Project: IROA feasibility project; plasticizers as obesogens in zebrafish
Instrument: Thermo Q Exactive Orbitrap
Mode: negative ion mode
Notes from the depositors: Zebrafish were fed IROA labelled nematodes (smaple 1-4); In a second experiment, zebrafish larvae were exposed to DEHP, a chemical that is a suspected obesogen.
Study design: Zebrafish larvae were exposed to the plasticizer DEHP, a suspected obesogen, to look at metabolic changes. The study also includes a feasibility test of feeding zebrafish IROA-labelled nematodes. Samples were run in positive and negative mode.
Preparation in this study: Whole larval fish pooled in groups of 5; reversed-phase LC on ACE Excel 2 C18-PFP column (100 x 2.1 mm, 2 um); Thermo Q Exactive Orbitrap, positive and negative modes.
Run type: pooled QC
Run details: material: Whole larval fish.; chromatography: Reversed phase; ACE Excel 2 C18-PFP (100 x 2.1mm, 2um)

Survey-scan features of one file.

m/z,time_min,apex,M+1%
234.044,0.76,1.7e4,-
217.000,0.76,1.7e4,-
200.001,0.76,1.5e4,-
329.111,0.76,1.2e5,17
210.065,0.76,8.9e4,-
307.102,0.76,6.8e4,10
214.032,0.76,6.1e4,-
97.011,0.76,5.5e4,-
129.976,0.76,5.0e4,-
212.022,0.76,2.7e4,-
151.022,0.76,2.4e4,-
231.024,0.76,2.3e4,-
369.073,0.76,2.1e4,-
236.016,0.76,1.6e4,-
220.973,0.76,1.6e4,-
89.075,0.76,1.3e5,-
88.901,0.76,7.7e4,-
191.946,0.76,5.8e4,-
238.891,0.76,5.5e4,-
237.084,0.76,3.0e4,-
259.066,0.76,2.0e4,-
141.002,0.76,2.0e4,-
175.085,0.76,1.5e4,-
286.065,0.77,6.8e4,-
348.036,0.77,1.9e4,-
189.021,0.77,1.9e4,-
349.184,0.77,1.5e4,-
264.083,0.77,1.1e5,-
277.984,0.77,2.8e4,-
290.081,0.77,1.7e4,-
272.065,0.77,1.7e4,-
135.030,0.77,1.6e4,-
310.063,0.77,1.5e4,-
304.047,0.78,5.1e4,-
89.024,0.78,2.2e4,-
134.990,0.78,6.8e4,-
210.972,0.78,4.0e4,-
236.968,0.78,3.1e4,-
233.978,0.78,2.3e4,-
133.994,0.79,2.3e4,-
120.002,0.79,1.8e4,-
170.833,0.80,2.2e4,-
344.880,0.80,1.9e4,-
247.985,0.80,1.7e4,-
197.963,0.80,1.6e4,-
302.899,0.80,1.8e4,-
144.923,0.81,3.0e4,-
232.014,0.81,2.9e4,-
232.914,0.81,1.9e4,-
174.004,0.81,1.5e4,-
206.973,0.81,1.5e4,-
232.902,0.81,8.4e4,-
170.043,0.81,1.8e4,-
171.910,0.81,1.8e4,-
103.999,0.81,1.6e4,-
88.965,0.82,1.4e5,-
149.009,0.82,4.9e4,-
82.954,0.82,2.9e4,-
132.868,0.82,1.5e4,-
112.989,0.82,1.8e4,-
286.934,0.82,1.7e4,-
105.019,0.83,2.6e4,-
100.988,0.83,7.1e4,-
152.986,0.83,2.0e4,-
134.866,0.83,1.6e4,-
88.902,0.84,8.1e4,-
113.035,0.84,1.9e4,-
244.014,0.84,2.1e4,-
102.948,0.84,1.8e4,-
100.985,0.84,1.8e4,-
440.885,0.84,1.6e4,-
88.899,0.85,1.4e5,-
178.957,0.85,2.9e4,-
101.007,0.85,2.3e4,-
114.056,0.85,2.1e4,-
75.008,0.85,8.4e4,-
312.895,0.85,2.9e4,-
121.030,0.85,2.5e4,-
142.996,0.86,1.5e4,-
431.105,0.86,8.5e4,-
341.109,0.86,4.4e4,-
115.015,0.86,2.7e4,-
387.113,0.87,1.2e5,18
171.910,0.87,1.7e4,-
226.928,0.87,1.6e4,-
190.928,0.87,1.1e5,-
127.015,0.88,2.2e4,-
340.937,0.88,1.8e4,-
377.086,0.88,2.1e4,-
127.999,0.88,2.0e4,-
117.115,0.88,1.5e4,-
89.076,0.88,1.3e5,-
231.932,0.88,2.1e4,-
343.995,0.88,2.0e4,21
118.015,0.89,9.2e4,-
100.988,0.89,7.3e4,-
228.049,0.89,5.3e4,-
97.004,0.89,3.1e4,-
222.936,0.89,3.1e4,-
191.038,0.89,2.7e4,-
250.031,0.89,2.5e4,-
120.002,0.89,2.0e4,-
294.021,0.89,1.9e4,-
178.984,0.89,1.3e5,-
272.039,0.89,7.8e4,-
263.038,0.89,7.4e4,-
244.013,0.89,5.3e4,-
218.020,0.89,2.5e4,-
133.994,0.89,1.9e4,-
316.132,0.89,1.7e4,-
312.001,0.89,1.5e4,-
245.057,0.90,6.8e4,-
217.016,0.90,2.9e4,-
288.004,0.90,2.7e4,-
142.051,0.90,2.7e4,-
269.055,0.90,2.5e4,-
138.031,0.90,2.4e4,-
146.009,0.90,2.1e4,-
307.028,0.90,2.0e4,-
331.025,0.90,1.9e4,-
130.062,0.90,1.5e4,-
212.967,0.90,2.4e4,-
155.063,0.90,2.4e4,-
134.990,0.90,4.4e4,-
210.972,0.90,4.2e4,-
170.974,0.90,2.0e4,-
198.894,0.91,2.3e4,-
114.989,0.91,2.1e4,-
92.928,0.91,1.5e4,-
232.014,0.92,1.5e4,-
112.989,0.93,2.1e4,-
144.945,0.93,1.8e4,-
100.988,0.94,6.0e4,-
152.978,0.94,4.3e4,-
238.877,0.94,2.5e4,-
198.936,0.94,1.4e5,-
178.977,0.95,3.7e4,-
256.902,0.95,1.9e4,-
240.910,0.95,5.6e4,-
88.965,0.96,1.4e5,-
89.076,0.96,5.5e4,-
146.939,0.97,1.1e5,-
196.941,0.97,2.0e4,-
93.008,0.98,3.1e4,-
263.939,0.98,1.7e4,-
196.921,0.99,6.4e4,-
256.902,0.99,2.2e4,-
344.880,0.99,1.8e4,-
197.940,0.99,1.6e4,-
440.885,0.99,1.6e4,-
530.878,0.99,2.2e4,-
88.901,1.00,7.3e4,-
242.907,1.00,1.7e4,-
330.922,1.00,1.6e4,-
308.930,1.00,1.6e4,-
111.020,1.01,1.8e4,-
148.990,1.01,1.6e4,-
134.990,1.02,2.1e4,-
197.963,1.02,1.7e4,-
148.954,1.02,5.1e4,-
97.004,1.02,2.7e4,-
198.894,1.02,2.0e4,-
217.015,1.02,1.7e4,-
120.002,1.02,1.5e4,-
132.013,1.02,6.8e4,-
202.016,1.02,4.6e4,-
357.017,1.02,2.8e4,-
401.006,1.02,2.6e4,-
365.024,1.02,2.0e4,-
506.969,1.02,1.5e4,-
394.989,1.03,4.6e4,-
210.972,1.03,3.2e4,-
166.018,1.03,2.3e4,-
263.986,1.03,1.6e4,-
88.899,1.03,1.3e5,-
379.024,1.03,6.2e4,23
350.999,1.03,5.9e4,-
246.005,1.03,2.8e4,-
72.008,1.03,2.0e4,-
212.967,1.03,1.8e4,-
89.077,1.04,4.9e4,-
298.916,1.04,3.3e4,-
116.035,1.04,1.9e4,-
133.014,1.05,1.2e5,5
227.900,1.06,1.5e4,-
127.999,1.07,1.5e4,-
188.913,1.07,7.6e4,-
100.988,1.08,7.5e4,-
322.898,1.08,4.9e4,-
118.987,1.08,4.2e4,-
246.030,1.11,4.8e4,-
446.899,1.11,1.7e4,-
116.071,1.11,6.8e4,-
184.059,1.11,4.0e4,-
100.988,1.12,6.0e4,-
229.963,1.13,1.7e4,-
89.010,1.14,1.4e5,-
330.922,1.14,1.6e4,-
226.928,1.14,1.6e4,-
352.931,1.14,1.5e4,-
374.912,1.15,2.2e4,-
344.880,1.15,1.8e4,-
89.076,1.16,7.3e4,-
88.902,1.16,6.5e4,-
117.019,1.16,2.6e4,-
308.914,1.16,1.8e4,-
118.965,1.16,1.6e4,-
286.934,1.16,1.5e4,-
144.945,1.16,2.1e4,-
313.945,1.16,1.5e4,-
88.965,1.17,1.4e5,-
88.899,1.17,1.1e5,-
116.035,1.17,1.6e4,-
146.983,1.20,4.3e4,-
286.969,1.20,3.0e4,-
187.042,1.20,2.4e4,-
188.949,1.20,2.1e4,-
201.038,1.20,4.4e4,-
129.017,1.20,4.0e4,-
262.971,1.20,3.8e4,-
184.970,1.20,2.8e4,-
218.981,1.21,1.4e5,5
201.001,1.21,8.5e4,-
219.893,1.21,2.8e4,-
224.999,1.21,2.2e4,-
306.962,1.21,2.1e4,-
230.975,1.21,1.6e4,-
134.009,1.21,1.5e4,-
174.003,1.21,2.2e4,-
103.999,1.21,1.9e4,-
202.083,1.22,6.8e4,-
292.078,1.22,1.8e4,-
340.937,1.23,2.1e4,-
269.855,1.23,2.0e4,-
89.075,1.23,1.4e5,-
86.024,1.23,1.5e4,-
170.941,1.23,4.1e4,-
98.024,1.23,3.2e4,-
146.009,1.24,2.7e4,-
211.981,1.24,2.5e4,-
100.985,1.24,2.0e4,-
103.003,1.24,1.1e5,-
202.970,1.25,3.6e4,-
229.963,1.25,1.9e4,-
138.031,1.25,2.3e4,-
141.030,1.25,2.0e4,-
115.999,1.25,3.6e4,-
84.008,1.26,6.5e4,-
89.075,1.26,1.3e5,-
88.901,1.26,7.9e4,-
113.035,1.27,2.6e4,-
127.999,1.27,1.8e4,-
155.991,1.27,1.5e4,-
150.983,1.27,1.6e4,-
158.009,1.28,1.8e4,-
97.040,1.28,1.6e4,-
130.014,1.28,9.3e4,-
149.009,1.28,3.0e4,-
99.019,1.28,2.2e4,-
308.914,1.28,1.8e4,-
198.894,1.29,2.1e4,-
112.004,1.29,3.6e4,-
199.981,1.29,1.5e4,-
180.973,1.29,7.6e4,-
102.020,1.29,3.1e4,-
290.933,1.29,1.6e4,-
189.999,1.30,2.2e4,-
318.828,1.30,1.6e4,-
196.941,1.31,1.9e4,-
201.015,1.31,1.6e4,-
524.862,1.31,1.5e4,-
208.947,1.31,2.9e4,-
130.966,1.31,1.5e4,-
242.943,1.32,1.2e5,-
164.957,1.32,5.2e4,-
302.899,1.32,2.0e4,-
226.928,1.32,1.6e4,-
157.979,1.32,2.0e4,-
144.975,1.33,2.6e4,-
88.902,1.33,9.6e4,-
310.917,1.33,1.6e4,-
88.899,1.34,1.3e5,-
127.015,1.34,2.1e4,-
100.988,1.35,7.6e4,-
150.962,1.36,3.2e4,-
446.901,1.36,1.5e4,-
140.986,1.36,2.8e4,-
160.842,1.36,2.4e4,-
222.947,1.37,3.0e4,-
88.902,1.38,8.1e4,-
345.989,1.38,1.8e4,-
278.002,1.38,5.7e4,-
260.021,1.38,3.2e4,-
298.916,1.38,2.8e4,-
231.978,1.38,2.2e4,-
206.002,1.38,2.0e4,-
231.956,1.38,1.8e4,-
111.973,1.39,3.2e4,-
230.975,1.39,1.7e4,-
114.984,1.39,1.7e4,-
284.019,1.39,1.6e4,-
212.966,1.39,1.6e4,-
321.991,1.39,2.0e4,-
119.947,1.39,1.5e4,-
89.076,1.40,8.7e4,-
138.031,1.40,2.3e4,-
248.960,1.40,2.7e4,-
112.989,1.40,2.2e4,-
162.988,1.41,1.5e4,-
120.002,1.41,1.9e4,-
224.963,1.42,3.5e4,-
114.990,1.42,1.6e4,-
138.965,1.43,4.2e4,-
286.933,1.43,1.7e4,-
144.945,1.45,1.7e4,-
84.990,1.45,1.2e5,-
88.899,1.45,1.2e5,-
89.075,1.45,1.1e5,-
304.914,1.46,4.3e4,-
100.988,1.46,7.3e4,-
328.907,1.46,2.6e4,-
240.928,1.46,9.7e4,-
88.965,1.47,1.4e5,-
158.979,1.47,5.6e4,-
100.988,1.48,6.0e4,-
229.915,1.49,1.5e4,-
199.937,1.49,1.5e4,-
418.904,1.49,9.5e4,-
114.989,1.49,1.7e4,-
530.878,1.50,2.6e4,-
97.011,1.51,1.8e4,-
162.839,1.51,1.9e4,-
440.886,1.52,1.8e4,-
117.986,1.53,1.1e5,-
186.965,1.53,9.3e4,-
100.988,1.53,6.6e4,-
88.899,1.53,1.4e5,-
112.989,1.53,1.9e4,-
102.948,1.53,1.8e4,-
88.901,1.54,9.5e4,-
246.944,1.54,2.7e4,-
219.893,1.54,2.2e4,-
340.937,1.54,2.0e4,-
88.966,1.54,1.2e5,-
100.985,1.54,2.5e4,-
219.949,1.54,1.8e4,-
259.875,1.55,3.8e4,-
198.894,1.55,2.7e4,-
229.963,1.55,1.8e4,-
88.899,1.56,1.0e5,-
89.074,1.56,9.8e4,-
216.929,1.57,1.1e5,-
89.077,1.57,2.1e4,-
175.959,1.58,5.6e4,-
97.011,1.58,1.7e4,-
226.928,1.58,1.7e4,-
284.917,1.60,3.9e4,-
268.953,1.60,3.3e4,-
290.933,1.60,1.5e4,-
330.922,1.60,1.9e4,-
88.899,1.61,8.0e4,-
446.899,1.61,1.7e4,-
128.980,1.62,7.3e4,-
97.012,1.62,1.6e4,-
270.917,1.62,1.5e4,-
256.902,1.62,2.4e4,-
146.009,1.62,1.9e4,-
156.962,1.62,2.3e4,-
117.019,1.62,1.9e4,-
112.989,1.62,1.8e4,-
103.999,1.63,1.6e4,-
256.955,1.63,4.5e4,-
144.945,1.63,2.1e4,-
299.859,1.63,1.5e4,-
231.931,1.64,2.1e4,-
317.072,1.64,1.7e4,-
172.970,1.64,3.4e4,-
180.999,1.64,1.9e4,-
162.989,1.64,1.5e4,-
88.901,1.65,8.8e4,-
115.004,1.65,3.0e4,-
198.894,1.65,2.2e4,-
334.920,1.65,6.3e4,-
178.948,1.65,3.6e4,-
310.931,1.65,2.1e4,-
307.928,1.66,4.7e4,-
258.915,1.66,1.6e4,-
263.939,1.67,1.9e4,-
88.899,1.67,1.4e5,-
308.914,1.67,2.1e4,-
440.885,1.68,1.9e4,-
134.994,1.69,1.0e5,-
120.002,1.69,2.1e4,-
162.839,1.69,1.9e4,-
313.945,1.69,1.6e4,-
88.902,1.69,5.6e4,-
78.958,1.69,2.4e4,-
424.921,1.70,4.6e4,-
112.989,1.70,1.8e4,-
308.930,1.70,1.7e4,-
